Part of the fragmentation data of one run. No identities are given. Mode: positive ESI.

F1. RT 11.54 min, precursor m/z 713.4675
(713.4645 : 100)|(120.9695 : 16)|(164.0183 : 7)|(173.0613 : 7)|(195.0026 : 7)|(143.0855 : 6)|(133.0906 : 6)|(443.2570 : 6)|(671.4771 : 6)|(225.0839 : 6)|(614.5327 : 6)|(591.4819 : 5)|(222.9764 : 5)|(199.0711 : 5)|(305.1787 : 5)|(189.1648 : 5)|(549.4936 : 5)|(578.4277 : 5)|(162.1302 : 4)|(245.2150 : 4)|(552.5104 : 4)|(275.0999 : 4)

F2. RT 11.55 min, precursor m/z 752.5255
(713.4576 : 100)|(714.4583 : 41)|(164.0069 : 22)|(750.4777 : 21)|(106.9724 : 19)|(709.4623 : 18)|(590.5352 : 17)|(123.1153 : 17)|(198.9770 : 17)|(710.4849 : 17)|(345.2910 : 16)|(147.1190 : 15)|(194.9853 : 15)|(239.2226 : 15)|(750.1901 : 14)|(290.9686 : 14)|(509.2277 : 14)|(611.4828 : 13)|(181.0733 : 13)|(611.5231 : 12)|(581.4454 : 12)|(748.4712 : 11)

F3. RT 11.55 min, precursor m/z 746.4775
(195.0028 : 100)|(167.9859 : 44)|(744.9053 : 28)|(744.5356 : 26)|(183.1945 : 24)|(573.4683 : 24)|(743.4890 : 21)|(234.0119 : 19)|(725.1653 : 18)|(744.1970 : 18)|(123.1099 : 17)|(340.3032 : 17)|(449.2108 : 17)|(744.1564 : 16)|(327.0759 : 15)|(580.5376 : 15)|(603.5474 : 15)|(707.3689 : 15)|(338.0299 : 15)|(575.4880 : 15)|(681.2665 : 14)|(417.0317 : 14)

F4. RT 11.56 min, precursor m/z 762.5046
(762.5081 : 100)|(185.9958 : 23)|(195.0043 : 23)|(441.2372 : 18)|(167.9838 : 14)|(198.9767 : 12)|(315.2115 : 11)|(760.5146 : 10)|(307.1999 : 9)|(427.2225 : 9)|(492.2590 : 8)|(759.4984 : 8)|(176.9935 : 8)|(565.5113 : 8)|(492.2293 : 8)|(135.1180 : 7)|(313.2116 : 7)|(493.2436 : 7)|(723.5000 : 7)|(498.3892 : 7)|(209.1366 : 7)|(303.1778 : 7)

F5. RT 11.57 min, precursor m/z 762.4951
(195.0069 : 100)|(164.0131 : 86)|(167.9861 : 76)|(198.9875 : 73)|(719.3805 : 52)|(441.2503 : 49)|(177.0081 : 45)|(443.2399 : 43)|(508.2761 : 42)|(520.3138 : 41)|(315.2579 : 39)|(332.1299 : 38)|(645.1060 : 37)|(158.9700 : 36)|(185.9877 : 35)|(480.2282 : 35)|(758.4763 : 34)|(694.3794 : 33)|(721.5297 : 33)|(194.9877 : 32)|(373.0189 : 32)|(555.4650 : 31)

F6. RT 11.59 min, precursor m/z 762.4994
(185.9910 : 100)|(124.9359 : 72)|(194.9854 : 71)|(283.2772 : 71)|(265.2489 : 70)|(677.9231 : 70)|(101.0701 : 68)|(429.2315 : 68)|(506.2479 : 66)|(625.5118 : 64)|(714.3724 : 63)|(167.9696 : 62)|(442.2553 : 62)|(760.6693 : 62)|(428.2357 : 59)|(484.2663 : 58)|(167.9901 : 56)|(463.1847 : 55)|(301.3035 : 54)|(564.9966 : 54)|(449.1898 : 54)|(655.3356 : 52)

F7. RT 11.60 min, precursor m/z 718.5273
(577.5240 : 100)|(578.5230 : 65)|(715.4857 : 49)|(195.0070 : 39)|(167.9835 : 31)|(137.1357 : 23)|(714.4401 : 20)|(95.0914 : 17)|(265.2618 : 17)|(552.4866 : 14)|(185.9900 : 14)|(197.0651 : 14)|(109.0988 : 14)|(716.4074 : 14)|(579.4886 : 13)|(287.2006 : 13)|(133.1003 : 12)|(162.9779 : 12)|(273.1755 : 12)|(307.1725 : 11)|(97.1019 : 11)|(165.0150 : 11)

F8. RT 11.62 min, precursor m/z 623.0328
(623.0311 : 100)|(540.0051 : 80)|(558.0082 : 31)|(477.9925 : 24)|(393.9650 : 17)|(413.9809 : 17)|(274.0276 : 15)|(269.9348 : 14)|(394.9698 : 13)|(620.3904 : 13)|(415.9827 : 12)|(475.9945 : 12)|(115.9685 : 11)|(240.9454 : 11)|(148.9773 : 11)|(221.0781 : 11)|(373.9488 : 10)|(290.9284 : 10)|(331.9520 : 10)|(619.4215 : 10)|(125.9926 : 10)|(349.9825 : 10)

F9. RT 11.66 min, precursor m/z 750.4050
(709.3760 : 100)|(711.3718 : 58)|(710.3804 : 52)|(712.3806 : 17)|(713.4464 : 6)|(693.3544 : 6)|(748.4822 : 6)|(427.2209 : 3)|(198.9739 : 3)|(695.2976 : 3)|(747.4737 : 3)|(691.4616 : 2)|(439.1940 : 2)|(566.3383 : 2)|(706.5208 : 2)|(709.4961 : 2)|(698.2645 : 2)

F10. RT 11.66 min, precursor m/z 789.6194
(789.6162 : 100)|(720.4445 : 15)|(198.9690 : 7)|(124.0869 : 7)|(751.0356 : 7)|(432.3819 : 6)|(226.9552 : 5)|(280.9661 : 5)|(101.0686 : 5)|(190.0428 : 5)|(313.1653 : 5)|(240.9865 : 5)|(401.1932 : 5)|(709.4243 : 5)|(195.0086 : 5)|(441.2326 : 5)|(587.5454 : 4)|(394.9857 : 4)|(300.0673 : 4)|(787.0858 : 4)|(115.9614 : 3)|(708.9899 : 3)

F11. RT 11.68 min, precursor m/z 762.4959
(762.4871 : 100)|(198.9597 : 18)|(195.0036 : 18)|(164.0001 : 17)|(722.9266 : 11)|(272.9727 : 10)|(128.9424 : 10)|(441.2741 : 9)|(760.5613 : 9)|(487.2348 : 9)|(759.4405 : 9)|(506.1948 : 9)|(246.9887 : 8)|(694.3547 : 8)|(760.2749 : 8)|(177.1642 : 8)|(301.1377 : 8)|(247.9810 : 7)|(491.9583 : 7)|(329.2275 : 7)|(351.0363 : 7)|(442.2520 : 7)

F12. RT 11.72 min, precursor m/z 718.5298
(577.5192 : 100)|(578.4772 : 33)|(715.4960 : 30)|(715.5631 : 21)|(716.4919 : 19)|(715.4626 : 19)|(117.9609 : 18)|(239.2647 : 18)|(391.1359 : 18)|(164.0120 : 17)|(692.1179 : 16)|(195.0262 : 16)|(239.2353 : 15)|(334.9551 : 15)|(413.2269 : 15)|(401.2336 : 15)|(194.9936 : 14)|(251.2498 : 14)|(423.2001 : 14)|(661.4243 : 14)|(573.4901 : 14)|(328.2867 : 13)

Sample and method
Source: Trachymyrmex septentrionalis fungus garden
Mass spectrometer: maXis
Material: fungus garden
Extract: DCM:MeOH 2:1
Method: C18 UHPLC, maXis Q-TOF ESI
Project: 20180213 NSF FGA metadata MassIVE
Tags: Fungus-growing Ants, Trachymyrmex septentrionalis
